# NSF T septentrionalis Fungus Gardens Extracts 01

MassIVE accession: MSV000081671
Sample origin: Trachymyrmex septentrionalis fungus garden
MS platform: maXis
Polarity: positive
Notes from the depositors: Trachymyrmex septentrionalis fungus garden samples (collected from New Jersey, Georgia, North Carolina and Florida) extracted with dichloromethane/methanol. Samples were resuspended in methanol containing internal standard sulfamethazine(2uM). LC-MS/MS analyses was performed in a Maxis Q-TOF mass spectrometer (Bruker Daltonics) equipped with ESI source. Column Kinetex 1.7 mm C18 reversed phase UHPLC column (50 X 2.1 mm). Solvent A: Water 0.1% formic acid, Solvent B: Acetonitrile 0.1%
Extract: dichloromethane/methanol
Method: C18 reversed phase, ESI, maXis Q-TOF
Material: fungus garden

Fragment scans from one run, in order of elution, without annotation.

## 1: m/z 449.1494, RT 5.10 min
197.132=9
219.114=8
238.040=12
239.042=8
268.144=8
270.981=9
273.998=10
283.023=11
336.920=11
337.022=100
338.031=18
342.120=8
355.026=13
358.973=9
366.163=11
379.055=11
393.086=59
394.094=11

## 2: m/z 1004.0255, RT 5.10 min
303.200=10
309.169=10
358.231=11
365.177=14
509.074=8
580.283=9
621.016=13
644.860=12
655.056=12
687.205=9
714.177=12
760.468=9
763.132=8
805.279=10
846.034=9
922.981=12
943.995=100
945.006=9

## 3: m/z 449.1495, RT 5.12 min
206.083=12
209.100=10
227.043=5
228.052=6
243.101=8
245.229=5
247.107=6
289.103=7
307.022=11
325.971=6
337.022=100
338.022=12
393.100=19
394.090=9
395.112=7
410.676=3
440.112=4
447.280=7

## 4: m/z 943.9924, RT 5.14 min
334.863=12
352.957=10
392.828=8
405.263=10
439.351=9
566.793=15
571.700=8
584.986=10
650.756=9
702.827=8
722.727=10
742.653=9
761.997=11
767.738=9
869.678=8
922.002=10
941.468=16
943.992=100

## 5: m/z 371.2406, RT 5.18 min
196.933=6
201.014=12
210.051=11
211.959=14
253.072=9
264.057=11
295.115=12
296.941=8
303.160=9
314.206=10
327.160=7
329.196=15
331.197=10
345.218=13
354.223=8
361.205=6
369.033=10
371.241=100

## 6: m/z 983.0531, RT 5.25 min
390.941=12
440.865=13
444.865=10
505.164=12
516.717=12
549.106=21
550.693=15
582.906=11
640.966=11
720.216=11
740.603=12
789.596=13
792.708=13
797.844=11
814.187=11
870.456=17
922.003=100
924.026=16

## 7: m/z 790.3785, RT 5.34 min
249.112=2
267.123=47
268.130=4
281.108=5
369.174=3
370.175=3
387.181=100
388.179=10
389.186=7
405.204=3
409.163=69
410.182=3
421.048=3
434.145=2
436.090=3
511.546=3
571.077=3
633.070=2

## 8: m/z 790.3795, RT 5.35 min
217.055=4
221.082=5
233.073=4
267.087=4
267.122=43
281.098=4
301.147=4
365.089=4
385.169=4
387.182=84
388.188=18
389.193=7
393.198=4
409.164=100
409.259=4
410.159=6
544.066=5
654.946=4

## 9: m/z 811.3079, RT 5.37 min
216.955=9
357.920=9
363.751=8
389.029=10
409.166=14
425.136=100
426.134=35
462.155=10
522.772=9
525.300=12
531.899=11
556.603=10
566.231=10
589.618=7
620.094=9
643.831=7
753.046=9
789.980=8

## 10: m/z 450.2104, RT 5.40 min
173.128=12
185.132=19
188.142=43
189.147=13
206.156=14
233.025=12
233.111=11
261.062=12
302.947=17
303.034=11
319.047=17
330.167=88
331.170=17
341.169=12
390.184=100
391.187=15
447.293=15
450.208=40

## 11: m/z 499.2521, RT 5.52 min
210.962=8
224.238=8
232.103=7
245.064=6
255.055=9
312.888=5
317.022=4
327.073=5
331.218=4
346.894=15
368.025=7
370.263=4
373.227=6
377.965=5
387.062=6
387.839=4
475.149=8
499.250=100

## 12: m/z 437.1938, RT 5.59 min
208.945=5
217.049=9
249.031=5
253.097=7
302.737=4
304.191=5
315.207=5
322.167=16
335.134=6
337.204=5
354.967=6
358.142=8
359.184=6
363.240=7
404.329=7
421.103=9
437.193=100

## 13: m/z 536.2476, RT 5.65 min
194.006=19
209.115=13
214.159=28
215.163=27
265.069=12
266.960=12
285.024=12
316.979=17
322.152=10
326.089=11
333.159=16
369.239=13
377.193=14
377.236=11
416.205=36
476.224=100
477.223=20
536.252=57

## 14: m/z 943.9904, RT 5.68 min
299.158=9
305.205=12
315.196=7
335.977=8
395.989=6
424.472=10
443.344=7
561.042=8
577.287=10
594.968=8
612.873=8
633.952=6
680.708=7
705.008=13
711.597=8
782.095=7
786.953=8
943.990=100

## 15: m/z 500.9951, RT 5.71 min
226.035=22
246.076=22
255.948=25
264.171=22
275.079=23
280.892=21
314.992=28
337.072=24
353.117=25
367.083=25
367.106=22
388.897=21
395.481=100
404.141=22
421.068=22
437.068=22
444.163=21
448.285=24

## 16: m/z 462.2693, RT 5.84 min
166.037=10
173.078=39
193.092=14
211.134=24
217.107=87
218.107=12
255.160=100
260.970=12
261.904=9
273.172=12
282.090=10
295.101=9
327.148=11
335.200=11
345.156=39
365.201=8
384.203=10
445.243=55

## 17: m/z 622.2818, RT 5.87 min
213.158=11
228.913=10
232.161=10
240.174=24
286.846=12
359.190=12
438.190=19
475.151=10
496.906=10
502.239=26
527.030=12
530.030=13
536.852=13
540.013=13
561.038=11
562.264=63
562.338=11
622.287=100

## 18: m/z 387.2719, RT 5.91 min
238.098=5
245.234=15
250.865=12
261.067=12
288.927=15
292.978=6
293.935=20
310.755=17
319.151=9
359.132=16
387.271=100

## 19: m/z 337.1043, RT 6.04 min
224.134=49
256.264=100
265.103=52
267.051=46
268.062=46
286.080=42
319.187=56

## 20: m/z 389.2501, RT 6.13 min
185.110=6
209.011=6
211.178=11
215.121=16
237.054=10
254.992=9
261.095=5
296.838=5
309.230=3
336.220=6
338.981=7
354.223=10
372.242=11
387.264=7
389.249=100

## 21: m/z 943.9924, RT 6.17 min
291.154=14
337.099=11
365.129=12
393.204=10
484.060=11
492.671=16
599.022=14
703.115=14
727.846=13
735.774=11
738.890=18
743.616=14
769.036=11
797.723=11
808.401=11
835.991=14
886.007=12
943.988=100

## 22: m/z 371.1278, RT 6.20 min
207.008=8
246.123=10
256.055=5
262.180=5
283.257=6
293.146=8
317.145=63
319.149=6
335.051=6
335.151=100
336.152=9
337.147=5
337.189=7
341.164=5
351.120=6
353.165=96
354.166=9
354.202=6

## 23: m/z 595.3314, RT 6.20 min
177.069=11
270.155=11
287.021=9
317.148=49
317.182=10
318.151=16
319.147=11
335.151=100
353.165=79
354.164=18
405.159=9
440.688=10
440.759=10
477.148=11
482.147=8
539.277=15
561.053=10
566.234=10

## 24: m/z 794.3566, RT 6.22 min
337.153=7
352.225=11
357.150=6
401.126=6
492.285=6
498.971=6
500.710=7
505.158=6
542.970=5
551.874=7
633.973=6
674.289=7
675.316=9
734.343=32
735.329=12
759.329=6
773.101=6
794.360=100

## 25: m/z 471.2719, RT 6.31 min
201.074=7
223.100=10
233.914=7
237.110=9
239.055=10
243.114=9
279.113=8
291.929=13
294.989=9
302.922=12
305.111=8
308.952=8
331.145=15
341.088=10
372.171=28
413.367=8
469.255=7
471.274=100

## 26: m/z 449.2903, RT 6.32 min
175.162=5
219.147=7
225.104=18
226.112=6
242.130=20
268.108=30
268.143=5
269.112=10
285.134=5
297.191=6
324.208=100
325.212=9
350.186=73
351.191=18
353.250=42
367.209=14
368.219=4
446.331=5

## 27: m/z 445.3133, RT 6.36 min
190.820=2
247.128=5
261.219=3
283.014=4
295.119=2
312.223=3
325.057=5
354.824=4
361.217=2
362.184=3
389.252=3
389.303=3
406.192=4
407.311=2
443.336=4
445.313=100

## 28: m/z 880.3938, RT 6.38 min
238.061=11
277.097=10
363.437=13
429.195=10
429.228=11
441.281=9
472.967=11
552.519=9
685.014=13
717.043=9
725.046=9
728.565=9
729.042=8
762.090=9
762.350=9
820.374=35
821.378=9
880.397=100

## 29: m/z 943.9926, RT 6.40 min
280.270=6
451.497=7
486.979=8
494.982=5
495.945=6
498.498=12
507.496=6
509.012=6
640.981=8
680.653=5
681.776=6
683.098=6
711.148=6
888.382=5
894.287=9
902.009=9
921.992=7
943.997=100

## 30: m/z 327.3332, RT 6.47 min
175.013=10
188.922=12
209.116=10
210.118=16
227.060=10
245.149=11
256.257=7
256.886=10
270.987=10
280.087=15
310.311=100
311.318=25
315.991=4

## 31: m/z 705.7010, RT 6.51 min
256.181=10
329.695=8
336.323=11
352.345=12
353.353=100
354.354=18
394.915=9
434.267=11
436.945=10
451.072=10
464.852=10
466.186=8
467.215=8
515.055=8
553.218=10
581.127=9
647.290=8
672.206=10

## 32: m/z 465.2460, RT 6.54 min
196.071=6
197.136=9
316.890=8
343.109=7
348.875=6
358.175=7
367.260=13
386.893=5
401.112=7
404.002=7
409.316=7
426.289=8
427.274=8
429.041=9
431.016=7
448.340=6
463.126=6
465.241=100

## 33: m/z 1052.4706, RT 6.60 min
216.142=11
326.232=8
329.176=11
329.208=10
343.202=10
405.138=13
432.124=10
628.359=12
671.397=10
687.335=9
736.969=9
794.535=15
809.517=9
851.890=9
943.993=12
992.453=26
1049.982=10
1052.470=100

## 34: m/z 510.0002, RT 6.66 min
202.936=23
267.158=100
268.157=24
273.190=24
285.174=14
302.931=18
312.961=17
320.023=22
337.120=20
341.860=16
349.228=19
376.986=19
377.964=16
394.818=16
395.991=21
424.473=21
432.979=19
437.333=15

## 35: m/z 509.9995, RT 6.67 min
203.050=10
225.216=9
227.201=7
240.911=7
259.055=7
267.157=100
268.164=8
272.961=11
273.016=7
274.952=6
313.113=8
340.111=7
363.332=9
372.804=7
398.935=9
411.226=7
460.522=7
478.959=8

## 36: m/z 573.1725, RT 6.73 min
213.167=8
301.065=7
315.086=9
321.121=6
323.974=7
338.938=6
354.258=5
363.088=7
381.084=11
395.276=9
420.972=8
424.174=6
437.195=8
442.490=6
455.106=8
483.346=6
511.106=8
573.174=100

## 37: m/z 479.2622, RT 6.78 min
179.022=5
214.055=4
299.061=7
312.108=6
325.156=4
331.067=5
361.004=4
365.134=6
366.139=4
382.898=5
394.296=6
421.399=5
424.327=10
441.287=5
442.292=10
443.301=7
455.212=8
479.258=100

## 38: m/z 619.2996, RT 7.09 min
197.063=2
223.150=2
231.105=2
262.151=2
265.116=3
315.181=2
342.309=2
406.156=2
416.203=2
452.259=2
526.607=3
551.232=2
561.289=2
563.816=2
575.305=4
583.105=2
613.341=2
619.299=100

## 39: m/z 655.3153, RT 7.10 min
175.113=15
232.077=17
283.113=32
284.776=14
308.130=18
317.071=17
320.901=17
342.090=15
366.995=15
369.178=38
374.208=21
375.241=17
487.147=17
543.184=100
557.928=15
599.256=49
600.254=16
655.324=24

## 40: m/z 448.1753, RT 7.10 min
191.145=11
212.055=8
213.056=11
232.194=9
255.099=7
257.034=10
272.922=5
279.211=7
283.849=9
331.203=6
356.780=10
374.776=10
404.185=100
404.246=13
405.203=9
406.194=6
445.384=15
448.170=11

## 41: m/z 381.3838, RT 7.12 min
179.169=7
191.142=13
209.114=7
219.213=8
253.050=7
261.259=21
266.244=12
271.092=10
277.185=7
279.272=9
299.961=8
308.301=7
322.308=11
359.137=14
364.356=61
365.361=34
366.364=7
381.387=100

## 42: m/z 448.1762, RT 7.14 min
186.081=5
187.058=5
210.056=5
211.155=6
224.108=8
232.040=13
243.091=6
295.217=6
341.132=8
359.135=6
373.098=5
382.360=5
389.108=5
391.972=6
404.188=100
405.193=29
430.147=6
448.179=6

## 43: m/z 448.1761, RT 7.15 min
173.015=4
226.035=4
232.042=11
232.072=4
239.139=4
249.152=6
281.190=4
287.191=5
355.125=9
379.212=4
392.991=4
404.186=100
405.191=19
406.195=4
415.118=4
441.083=6
446.414=4
448.176=16

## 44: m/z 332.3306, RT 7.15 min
234.926=6
240.268=85
241.283=14
244.843=4
245.073=12
258.865=12
271.223=8
295.194=7
303.111=10
303.996=10
306.931=8
314.275=7
314.866=5
318.155=4
332.328=100

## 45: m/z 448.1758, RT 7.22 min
173.134=16
185.134=5
199.154=2
210.057=2
232.038=3
255.212=4
273.070=2
281.051=2
327.231=9
332.173=2
376.190=2
391.173=2
394.091=2
401.314=2
404.187=72
405.191=16
406.192=4
448.176=100

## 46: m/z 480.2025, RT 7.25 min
173.102=13
210.060=20
229.121=13
232.035=14
246.076=12
308.195=18
312.087=18
329.203=15
382.197=31
383.212=12
404.190=100
405.180=19
405.212=13
406.187=23
411.197=12
433.134=14
456.196=17
480.196=16

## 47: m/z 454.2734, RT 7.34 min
215.978=4
225.158=6
239.142=100
240.145=23
255.204=3
259.057=4
263.151=5
268.133=4
282.152=3
341.255=3
343.210=14
352.902=5
367.150=5
373.347=5
419.168=3
435.111=4
438.248=3
451.243=6

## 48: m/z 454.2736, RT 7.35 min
238.092=9
239.143=100
240.145=24
249.163=7
258.122=7
275.261=7
281.168=11
282.183=6
295.159=8
338.887=7
344.811=7
365.246=8
375.681=10
392.100=7
393.148=7
396.217=7
412.317=9
414.162=8

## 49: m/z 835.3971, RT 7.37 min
195.096=8
195.137=8
219.119=8
256.955=10
283.262=29
292.102=7
298.074=9
313.269=7
375.109=10
406.226=8
489.182=11
503.310=7
539.898=8
541.261=7
569.531=8
703.148=7
807.983=13
835.399=100

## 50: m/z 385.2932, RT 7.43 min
183.025=8
204.096=10
215.093=7
274.194=9
297.103=4
297.172=3
302.114=8
302.209=4
304.026=6
325.207=5
341.111=13
359.132=48
359.265=4
373.211=6
385.291=100

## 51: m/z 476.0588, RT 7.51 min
187.036=7
203.061=28
230.940=6
231.058=63
232.064=6
244.069=10
245.022=6
245.076=27
246.081=100
247.053=6
261.072=16
276.066=6
276.092=8
277.053=8
277.098=9
280.127=6
309.079=8
474.450=10

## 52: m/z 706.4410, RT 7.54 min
273.128=9
275.156=9
283.265=11
297.290=9
305.140=13
311.254=10
334.093=12
370.986=10
428.002=10
494.770=9
564.473=11
575.291=10
583.443=20
584.440=16
588.720=9
620.973=10
688.456=11
706.445=100

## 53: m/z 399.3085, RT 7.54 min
217.153=8
252.234=9
271.104=12
275.922=13
308.052=8
343.207=6
355.203=7
357.156=26
359.165=11
359.186=10
359.252=11
360.196=23
373.139=9
375.154=10
377.202=31
378.214=10
381.245=11
399.307=100

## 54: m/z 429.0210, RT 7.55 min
167.997=28
168.027=8
169.004=9
169.987=7
193.118=7
211.044=9
223.913=10
228.922=7
231.052=8
234.016=7
234.042=17
262.035=100
263.040=20
264.029=16
312.191=7
359.193=6
377.203=9
426.344=6

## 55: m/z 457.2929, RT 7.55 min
198.068=10
200.058=13
208.028=8
225.160=8
227.151=8
237.160=9
240.110=5
246.227=8
255.087=6
261.220=8
311.066=8
317.152=7
329.338=4
343.227=12
344.222=7
399.126=5
412.330=6
457.287=100

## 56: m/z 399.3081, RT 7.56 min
218.029=3
271.093=5
307.088=4
307.223=3
312.311=7
313.132=5
339.154=4
344.217=5
353.055=6
357.148=10
359.179=6
360.198=4
363.173=7
377.328=2
397.228=5
399.307=100

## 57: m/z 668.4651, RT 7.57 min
170.029=17
262.112=16
283.268=16
309.302=19
329.192=16
366.146=20
397.229=19
411.178=29
438.240=16
484.013=20
569.407=21
597.304=15
614.427=25
632.449=85
633.452=38
650.452=100
651.466=60
652.462=41

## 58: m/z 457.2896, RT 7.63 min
183.067=9
190.120=19
197.951=7
201.167=10
203.176=10
208.132=9
209.115=19
226.144=9
234.149=10
289.267=11
316.905=7
343.153=8
345.003=10
357.240=7
419.223=8
428.802=9
441.347=7
457.290=100

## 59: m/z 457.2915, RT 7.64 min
187.033=11
190.123=11
193.102=10
203.025=11
208.131=25
221.165=12
224.081=10
234.181=13
235.185=10
291.210=11
295.196=13
339.225=10
354.342=11
359.185=11
384.372=14
399.256=11
455.441=10
457.292=100

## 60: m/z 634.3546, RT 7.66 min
177.105=15
229.107=15
233.150=30
259.096=16
260.157=16
297.277=16
309.278=34
329.169=17
331.160=20
342.177=16
462.205=20
462.226=21
514.320=24
529.342=24
574.349=25
631.436=16
632.353=20
634.352=100

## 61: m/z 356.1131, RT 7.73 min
167.996=12
175.111=22
189.126=34
207.087=12
224.971=10
233.084=11
239.045=9
240.041=12
252.042=16
266.062=45
267.064=25
297.116=10
300.052=47
302.051=19
313.202=10
322.126=48
323.128=30
356.113=100

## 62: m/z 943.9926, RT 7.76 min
295.156=12
341.175=27
365.117=13
455.155=14
643.400=29
644.410=18
661.412=100
662.414=38
663.415=15
679.417=31
679.486=13
680.417=14
685.399=13
801.350=13
838.984=17
842.396=13
881.947=12
943.989=27

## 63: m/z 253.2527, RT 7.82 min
209.597=100
229.860=67

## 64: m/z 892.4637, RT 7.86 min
248.031=14
290.241=15
327.024=13
365.222=14
464.176=13
470.718=14
502.988=14
518.300=14
519.260=24
583.970=16
706.528=14
707.556=14
771.991=17
832.440=24
832.814=16
834.455=22
890.404=19
892.467=100

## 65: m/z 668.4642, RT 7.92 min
191.183=3
509.439=3
573.403=5
591.419=6
632.440=33
633.443=17
634.449=2
650.454=100
651.454=33
652.457=9

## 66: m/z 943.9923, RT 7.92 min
255.091=16
312.301=13
493.106=17
661.874=13
707.395=100
707.650=13
708.398=47
709.401=34
710.391=13
712.432=22
723.096=13
759.325=19
760.331=15
816.447=15
837.320=15
862.478=14
941.810=15
943.987=36

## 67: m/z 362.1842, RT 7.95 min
193.097=36
196.113=20
207.076=100
221.032=30
226.123=35
245.132=27
257.125=54
285.099=74
285.164=11
286.099=15
293.179=13
296.213=15
299.173=56
302.188=44
303.111=76
304.109=22
340.317=16
362.185=88

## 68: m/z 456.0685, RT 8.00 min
179.995=18
180.018=4
181.001=8
182.009=9
191.994=16
207.004=100
208.005=9
209.000=7
228.082=4
255.095=24
256.101=8
257.108=8
272.056=25
273.058=4
289.081=96
290.089=30
291.082=10
312.993=8

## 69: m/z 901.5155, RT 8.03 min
173.080=16
211.134=41
217.106=18
229.143=27
255.159=31
339.171=13
345.153=19
401.219=100
402.222=30
421.255=18
439.266=17
445.238=49
457.284=20
483.294=28
629.344=41
673.378=32
801.435=23
901.518=51

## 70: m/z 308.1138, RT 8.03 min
167.992=100
168.021=16
169.990=13
192.091=13
226.223=17
240.039=17
248.133=20
254.870=16
276.119=11
291.188=8
308.117=82

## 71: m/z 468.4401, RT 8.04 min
181.110=14
233.129=19
255.154=11
273.070=12
283.142=11
290.930=14
296.181=16
311.293=49
312.295=33
314.301=11
316.192=17
328.322=19
368.349=100
369.351=27
385.179=11
429.104=11
466.248=11
468.445=51

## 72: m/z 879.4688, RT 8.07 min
208.180=1
235.104=2
339.201=1
401.214=1
402.205=1
403.220=1
434.674=2
438.669=1
507.302=1
522.746=2
549.504=1
628.451=1
687.309=1
717.441=1
728.492=1
831.484=2
864.262=1
879.472=100

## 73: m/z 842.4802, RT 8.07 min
211.133=35
229.143=95
329.221=42
335.132=36
342.159=34
391.201=33
394.189=36
398.721=37
439.274=43
457.291=57
479.218=100
657.926=42
663.361=33
679.687=31
728.499=50
754.799=40
839.494=41
840.487=35

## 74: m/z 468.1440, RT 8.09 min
223.109=11
260.016=8
261.018=7
286.035=4
287.144=15
288.152=3
311.292=12
312.052=8
312.294=10
328.321=6
364.081=100
365.087=14
366.084=4
368.353=39
369.359=9
390.093=6
392.093=4
468.144=82
